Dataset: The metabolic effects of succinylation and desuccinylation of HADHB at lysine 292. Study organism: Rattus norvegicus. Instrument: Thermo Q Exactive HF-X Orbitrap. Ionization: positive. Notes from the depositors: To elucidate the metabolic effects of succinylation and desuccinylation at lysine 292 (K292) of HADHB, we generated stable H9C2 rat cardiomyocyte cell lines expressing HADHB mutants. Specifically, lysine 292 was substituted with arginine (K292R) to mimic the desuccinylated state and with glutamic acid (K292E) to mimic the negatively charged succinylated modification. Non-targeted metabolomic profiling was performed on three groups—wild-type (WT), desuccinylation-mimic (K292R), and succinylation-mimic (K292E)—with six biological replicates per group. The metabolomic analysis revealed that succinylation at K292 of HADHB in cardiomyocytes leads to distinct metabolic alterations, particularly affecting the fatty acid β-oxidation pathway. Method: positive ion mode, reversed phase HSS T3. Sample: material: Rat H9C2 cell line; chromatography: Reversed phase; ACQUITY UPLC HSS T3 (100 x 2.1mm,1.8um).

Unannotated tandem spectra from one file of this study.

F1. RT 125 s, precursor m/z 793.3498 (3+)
171.0778 46
216.9778 32
242.1126 46
250.0938 57
301.0386 100
332.0949 29
383.1920 40
398.1254 50
402.7793 52
428.1366 38
429.1464 51
461.0353 28
501.8119 77
710.2718 37
1085.5110 74

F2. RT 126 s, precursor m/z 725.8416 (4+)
234.8974 37
299.0635 61
301.0274 100
321.1530 34
523.5772 40

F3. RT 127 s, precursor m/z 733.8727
62.9258 6
70.0664 15
84.0817 11
97.0286 45
112.0509 10
129.1034 12
136.0616 100
279.9597 6
301.0329 18
316.1219 6
330.8445 15
384.7670 10
402.7792 21
501.8117 16
545.6384 6
551.0278 7
621.1163 7
665.1352 7

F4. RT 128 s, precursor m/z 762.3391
58.9771 19
70.0657 48
84.0817 30
129.1018 27
136.0622 100
301.0217 36
326.1722 29
397.2059 24
402.7792 24
469.3282 20
759.9609 21

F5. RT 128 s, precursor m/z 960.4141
70.0657 35
71.8860 39
84.0445 39
84.0817 32
97.0292 38
102.8723 36
126.0562 60
136.0622 90
138.0551 56
159.1138 82
168.0650 51
204.0846 42
301.0217 100
730.5703 41
730.7187 42
809.7335 38

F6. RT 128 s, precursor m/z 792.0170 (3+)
189.1239 30
199.1072 28
207.3021 25
223.3741 25
250.0938 31
260.3285 24
301.0161 56
352.8264 100
384.6051 28
422.8042 27
503.9425 32
582.8950 80
583.9084 82
2187.7053 30

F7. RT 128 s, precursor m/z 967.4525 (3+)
199.1072 48
201.0853 42
212.1036 46
216.0988 100
219.0965 69
231.0986 50
240.0991 42
240.1351 36
252.1357 86
258.1108 51
270.1433 73
301.0218 57
310.1383 37
399.1935 48
416.2094 34
442.1965 70
561.9203 38
907.9354 36

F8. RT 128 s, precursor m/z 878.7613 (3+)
183.8643 33
195.0884 65
208.9070 36
226.1193 34
271.8530 33
301.0330 100
323.1455 38
384.2410 34
1251.9130 43
2400.1926 44

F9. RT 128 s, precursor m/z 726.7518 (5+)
288.2717 36
301.0330 100
336.9752 39
378.8963 97
400.8771 63
549.9742 39
629.9334 55

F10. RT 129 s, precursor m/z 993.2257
70.0657 47
130.0312 38
136.0622 87
175.0541 43
177.0324 100
189.0875 37
293.0969 96
390.3693 38
437.1491 84
448.9509 38
707.4554 44
863.9880 42

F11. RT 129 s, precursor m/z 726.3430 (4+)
204.7592 34
301.0274 100
359.8593 32
561.9204 44
708.3655 39
795.7926 36

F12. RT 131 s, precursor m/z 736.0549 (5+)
301.0218 68
378.8963 100
415.1451 29
451.9891 46
453.9866 31
531.9590 75
1036.5889 33
1197.5447 33

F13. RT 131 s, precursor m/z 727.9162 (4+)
227.1044 31
301.0162 54
301.0554 78
378.8963 100
550.0850 29
582.9857 30
1121.2302 35
1663.7806 36

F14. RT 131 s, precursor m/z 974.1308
70.0657 18
72.0092 16
115.9774 18
129.1019 31
136.0622 73
153.0833 18
301.0161 21
301.0497 36
384.9615 17
401.9907 29
481.9548 22
561.9218 100
578.8221 21
687.6412 21

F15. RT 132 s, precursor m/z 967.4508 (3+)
301.0330 100
731.4404 35
766.0701 33
2653.8484 37
2826.3484 38

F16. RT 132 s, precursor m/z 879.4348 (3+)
195.0884 50
271.3389 43
297.1132 41
301.0162 46
301.0498 100
641.2515 43
666.3525 42
2385.9917 53

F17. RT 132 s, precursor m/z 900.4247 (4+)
251.0348 40
301.0274 100
375.8430 40
453.6960 48
481.9550 58

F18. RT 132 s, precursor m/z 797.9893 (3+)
245.0798 54
301.0498 100
335.0049 53
340.2393 41
929.5169 44

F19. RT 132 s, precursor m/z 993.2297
70.0657 66
97.0281 46
118.9482 32
136.0622 95
151.1320 32
174.8528 37
177.0324 100
293.0969 61
301.0385 90
351.6553 33
437.1491 52
566.1913 42
594.6728 36
706.7288 33
829.1467 34

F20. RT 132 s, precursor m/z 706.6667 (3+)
152.0577 68
155.0811 71
160.3404 48
171.5544 46
204.0878 63
226.1193 100
240.1350 54
265.3974 49
269.1261 71
294.8447 61
301.0161 90
301.0498 90

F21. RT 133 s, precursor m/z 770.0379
70.0657 7
97.0294 14
136.0621 100
137.0661 5
164.1244 7
178.0712 5
232.0822 9
287.9553 12
301.0217 4
330.8449 18
367.9290 8
383.9823 5
401.9905 27
408.8597 13
447.8907 5
481.9564 22
561.9230 43
562.9224 5

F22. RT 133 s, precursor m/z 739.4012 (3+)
159.1117 17
169.0966 31
186.0760 16
187.1075 16
189.1239 41
195.1118 19
204.0878 33
301.0161 28
301.0554 27
370.5340 14
373.2052 14
400.8770 28
470.2574 47
567.3080 100
1730.5652 16

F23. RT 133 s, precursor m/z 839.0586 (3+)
188.0701 53
199.1042 37
228.2810 43
230.8763 36
301.0386 100
357.1269 39
378.8963 55
429.1465 47
538.9014 44
1450.6121 41
1775.1510 47
1816.8179 45
2403.3516 48

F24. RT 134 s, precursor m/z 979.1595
68.9534 13
70.0657 31
77.8872 16
136.0625 81
301.0553 28
330.8445 16
400.3174 15
517.2432 15
561.9235 100

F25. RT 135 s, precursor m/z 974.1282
70.0657 14
97.0281 16
129.1018 11
136.0622 87
140.0369 9
141.1032 10
200.9323 11
237.1589 11
254.0895 10
284.7574 10
301.0553 23
330.8445 15
401.9907 27
447.8907 10
481.9548 16
561.9244 100

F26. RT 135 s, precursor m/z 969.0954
70.0657 36
110.0721 18
136.0626 100
301.0105 23
301.0441 35
401.9907 22
561.9202 68
872.8616 20

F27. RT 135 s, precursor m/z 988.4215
70.0657 52
84.0445 62
86.0970 33
97.0292 32
102.0551 75
129.1019 31
130.0503 26
136.0622 100
155.0811 30
178.0712 30
241.0805 26
259.0929 28
301.0161 47
301.0553 42
577.1515 25
791.7591 27

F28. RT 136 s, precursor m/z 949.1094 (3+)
199.1072 39
227.1008 78
258.1108 40
301.0274 100
311.1139 40
410.7311 37
553.2285 44

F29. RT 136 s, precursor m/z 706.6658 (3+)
152.0557 37
155.0811 26
198.1246 31
208.7839 32
226.1193 56
249.0610 41
254.0939 46
276.1571 30
294.9915 36
297.1572 30
301.0386 100
383.9178 61
513.1135 25
1647.7242 32

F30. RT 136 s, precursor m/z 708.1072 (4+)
230.1137 43
240.1351 79
301.0218 86
378.8963 100
903.4878 46
1089.9398 45
1308.2899 46
2352.5662 46

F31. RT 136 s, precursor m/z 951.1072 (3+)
248.4671 26
301.0442 38
330.8446 54
408.8610 67
432.3036 27
538.8881 100
572.5797 29
907.9354 34
965.7730 27
1062.9855 34
2214.9802 32
2319.7183 30

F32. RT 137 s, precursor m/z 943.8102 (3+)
195.1148 48
301.0498 100
306.1434 61
777.4161 61
1267.3662 62

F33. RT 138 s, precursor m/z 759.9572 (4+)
225.0428 29
239.0958 26
281.0542 25
299.0630 100
300.0636 63
301.0498 21
330.8446 16
344.9773 18
345.9769 16
355.0710 19
359.0254 41
360.0280 29
361.0274 20
401.9908 36
415.0361 18
447.8909 16
481.9550 27
561.9206 75

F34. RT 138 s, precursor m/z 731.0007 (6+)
301.0162 8
301.0499 12
303.1360 100
304.1407 12
348.0657 16
361.9718 6
368.5893 6
378.8963 13
2787.0820 7

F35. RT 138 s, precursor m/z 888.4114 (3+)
226.1193 26
301.0330 100
2536.1035 31

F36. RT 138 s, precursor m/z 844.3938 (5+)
301.0386 100
538.9016 32
716.0167 28
809.7092 34
1431.5851 32
1573.1011 30
2738.4468 32

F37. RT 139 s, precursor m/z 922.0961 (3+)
198.1246 13
226.1192 98
226.1558 23
227.1228 14
258.1074 53
259.0930 18
276.1177 15
301.0274 34
315.1287 14
323.1704 31
356.1436 25
373.1740 100
394.2063 27
483.2182 12
692.4868 12
1237.6283 12
1269.7914 14
1934.0122 13

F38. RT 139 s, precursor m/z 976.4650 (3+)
249.7799 35
252.3206 30
301.0330 100
313.1384 38
608.9676 37
976.4611 42

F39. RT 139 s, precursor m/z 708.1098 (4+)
195.0769 46
195.1116 66
208.1080 38
212.1037 49
216.1362 51
217.0806 51
222.1248 43
226.1192 41
230.1131 49
231.0979 43
240.0990 61
240.1350 100
258.1107 55
313.1858 64
424.2181 42
442.2308 45
831.4088 52
845.4348 46

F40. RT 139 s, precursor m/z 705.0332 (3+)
183.1496 90
184.1080 35
187.0718 43
208.1087 45
209.0922 87
211.1419 40
212.1036 38
216.1328 35
217.0808 51
226.1195 100
240.0951 35
240.1349 73
243.1431 42
258.1063 42
301.0273 35
308.1601 37
313.1859 47
378.8962 52

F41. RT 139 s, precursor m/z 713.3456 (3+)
147.9345 12
237.1354 13
301.0498 31
316.9441 15
378.8962 38
425.2883 13
529.2299 21
642.2986 25
672.6378 16
713.3466 100
715.4821 14

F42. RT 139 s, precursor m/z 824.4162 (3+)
212.7751 26
301.0274 100
301.0610 27
779.2809 32

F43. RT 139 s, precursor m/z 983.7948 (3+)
301.0162 80
301.0554 100
554.1796 43
649.1685 41
675.8329 49
1794.8234 47

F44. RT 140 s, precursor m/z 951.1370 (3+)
231.0986 42
301.0218 95
346.1704 35
592.0817 35
659.7907 38
788.3979 41
1682.7372 100
1683.7750 49
1948.7041 37

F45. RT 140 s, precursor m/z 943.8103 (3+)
195.0767 45
195.1118 57
205.0962 44
212.1036 51
213.0853 49
216.1336 64
222.1250 42
230.1140 61
240.0996 71
240.1355 100
258.1108 54
301.0274 40
313.1854 92
571.3022 43
717.3347 41
1169.6403 62
1170.6040 61
1660.7976 47

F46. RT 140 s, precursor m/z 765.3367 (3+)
233.0914 10
233.1296 13
300.1323 8
301.0218 15
330.8445 14
401.9908 16
408.8610 16
481.9549 23
561.9228 100
562.9226 11
678.3293 8
736.3278 8
988.9279 24
989.4289 18
989.9302 11
1070.4655 15
1070.9545 14
2213.4141 8

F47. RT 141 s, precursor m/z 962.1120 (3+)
301.0386 100
430.5145 35
515.1409 34
633.7011 33
852.3570 33

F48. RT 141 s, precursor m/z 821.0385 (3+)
185.2585 54
250.0938 55
257.5596 58
301.0218 85
301.0554 100
312.0467 70
394.0047 52
1100.4840 67
2010.7258 62

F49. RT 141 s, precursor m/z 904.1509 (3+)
188.8255 35
226.1193 96
235.1178 88
251.4323 39
301.0330 100
378.8963 41
1214.6306 44
1288.0554 43

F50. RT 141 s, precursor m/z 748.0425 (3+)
157.1331 30
169.0966 27
183.1491 23
185.1286 26
187.0690 20
187.1432 24
205.0962 22
208.1087 20
222.1250 33
240.1357 100
258.1464 23
266.1462 19
301.0386 46
308.1601 24
372.1857 22
395.9174 20
482.7396 22
551.9177 26

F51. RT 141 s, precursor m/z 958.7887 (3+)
295.0947 100
301.0162 26
301.0554 13
415.7359 10
561.9203 20
597.3440 11
958.7874 16
1217.1339 11
1406.1692 14
1604.8528 14

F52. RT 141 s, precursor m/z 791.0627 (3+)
178.7979 47
192.0957 67
209.0724 47
212.1036 49
240.1310 46
261.1284 89
301.0218 100
301.0610 62
313.1859 50
336.9818 40
351.6554 44
990.9676 55
1364.6577 45

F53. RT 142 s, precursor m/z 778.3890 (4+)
301.0218 100
481.9550 50
619.4912 44
645.8608 51
705.9633 46

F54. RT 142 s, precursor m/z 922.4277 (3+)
198.1245 25
226.1194 85
226.1558 16
241.0806 13
252.1357 16
258.1057 51
259.0916 24
276.1177 16
323.1704 21
356.1438 25
373.1744 100
374.1746 19
394.2063 17
483.2182 21
708.3250 19
749.3019 18
795.3108 17
878.3412 15

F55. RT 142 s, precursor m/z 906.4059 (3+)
199.1072 69
227.1007 59
244.1311 38
301.0442 100
355.1644 78
374.5011 26
432.9992 23
440.1771 23
453.2295 27
495.6189 26
500.3549 26
605.5779 32
1579.4833 30
2342.7971 30

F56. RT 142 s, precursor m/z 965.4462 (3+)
205.7410 36
226.1193 70
258.1108 33
273.3023 33
301.0274 100
321.4065 31
401.6450 34
434.4634 33
561.9203 40
570.8480 31

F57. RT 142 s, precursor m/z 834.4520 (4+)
301.0498 48
366.1252 23
405.1676 41
406.1764 47
407.1728 100
614.1466 23
1279.6115 25
1771.3037 25
2289.0815 27

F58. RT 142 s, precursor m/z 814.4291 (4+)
301.0218 96
366.6899 41
538.2575 100
562.6647 38
1165.1621 34
2141.6514 37

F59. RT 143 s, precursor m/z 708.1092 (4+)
195.0775 44
195.1116 63
205.0963 35
212.1040 41
213.0855 37
216.1328 46
217.0804 37
222.1244 41
230.1137 41
231.0978 35
240.0991 51
240.1350 100
258.1063 47
313.1859 58
424.2193 33
442.2301 35
831.4072 40
845.4331 42

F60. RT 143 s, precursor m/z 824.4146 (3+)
183.1491 35
185.0935 38
195.0767 63
230.1137 100
240.0991 34
240.1350 87
258.1108 37
301.0162 33
301.0442 60
329.4985 31
359.1568 48
372.1857 43
601.2973 54
1349.3107 36

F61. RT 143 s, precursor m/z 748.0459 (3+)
155.0811 20
157.1352 52
169.0966 23
183.1491 35
185.1286 40
187.0718 21
195.1118 30
212.1036 20
222.1250 43
240.1346 100
258.1420 25
301.0161 29
301.0498 39
302.8862 21
372.1857 29
442.2364 22
507.2499 60
551.9177 34

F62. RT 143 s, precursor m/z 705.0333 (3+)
155.0811 77
171.0778 40
185.0908 42
209.0919 29
211.1419 31
212.1036 67
219.1522 29
226.1193 50
264.8690 32
301.0161 66
308.1601 31
313.1859 34
378.8962 100
414.2746 37
471.2881 41
561.9203 34
2051.6035 33

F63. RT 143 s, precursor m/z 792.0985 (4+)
226.1193 36
247.1105 25
301.0330 100
434.2400 27
582.8950 45
863.0622 36
1387.6744 32
1608.3093 31

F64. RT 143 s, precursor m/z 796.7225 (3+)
169.0966 97
180.1322 51
209.0919 56
224.1034 70
242.1126 80
283.1447 63
301.0442 100
324.8546 56
735.3421 63

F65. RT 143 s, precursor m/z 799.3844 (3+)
185.3668 70
301.0218 88
301.0554 100
621.1497 82
803.3162 69
1264.0789 68

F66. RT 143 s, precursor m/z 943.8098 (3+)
195.0767 54
195.1118 55
208.1055 31
216.1363 45
230.1137 34
240.0991 30
240.1351 81
258.1108 52
297.1572 30
301.0274 100
313.1860 51
325.1880 33
424.2170 36
473.2051 30
941.4651 42
1024.4789 44
1152.5842 34
1967.7740 36

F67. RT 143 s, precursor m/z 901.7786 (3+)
199.0707 23
200.1392 15
202.0834 28
241.0799 100
259.0920 67
260.1609 24
270.1423 20
284.1231 25
310.1020 17
312.1169 78
313.1137 21
315.1639 18
328.1148 19
423.1497 16
441.1592 64
528.1965 18
755.3268 67
756.3286 17

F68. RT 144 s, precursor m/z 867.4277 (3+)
195.0767 42
226.1193 37
240.0991 49
240.1351 67
241.0846 35
258.1108 44
276.0045 36
301.0330 99
495.2282 35
561.9203 100
767.0269 45
811.5425 33
2193.9802 44
2365.9751 40

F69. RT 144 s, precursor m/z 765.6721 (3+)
206.3410 17
212.1036 19
301.0442 54
330.8445 24
401.9908 15
408.8521 24
481.9549 18
561.9191 100
562.9083 19
683.3257 14
736.3278 13
988.9279 18
989.4289 25

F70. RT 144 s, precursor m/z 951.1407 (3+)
217.1186 59
301.0330 100
355.1716 22
1168.9713 30

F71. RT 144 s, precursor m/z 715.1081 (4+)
226.1193 50
230.9667 55
285.2896 47
301.0554 100
343.0799 51
450.1790 66
1339.1001 59
1809.3591 60

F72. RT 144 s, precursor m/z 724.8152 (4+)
221.4726 32
226.1193 45
232.6222 34
283.6825 33
299.0635 53
301.0162 55
301.0554 60
359.0254 34
379.1181 29
400.5842 30
455.2665 30
523.7316 37
539.2643 90
632.2992 33
736.3278 42
764.8424 100
765.3422 67
1141.3258 33

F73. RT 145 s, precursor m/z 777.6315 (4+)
256.1324 35
301.0386 100
762.1249 30
952.4449 56

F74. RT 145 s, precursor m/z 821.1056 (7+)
394.0048 100
502.2104 41
1953.7933 53
5498.0166 49
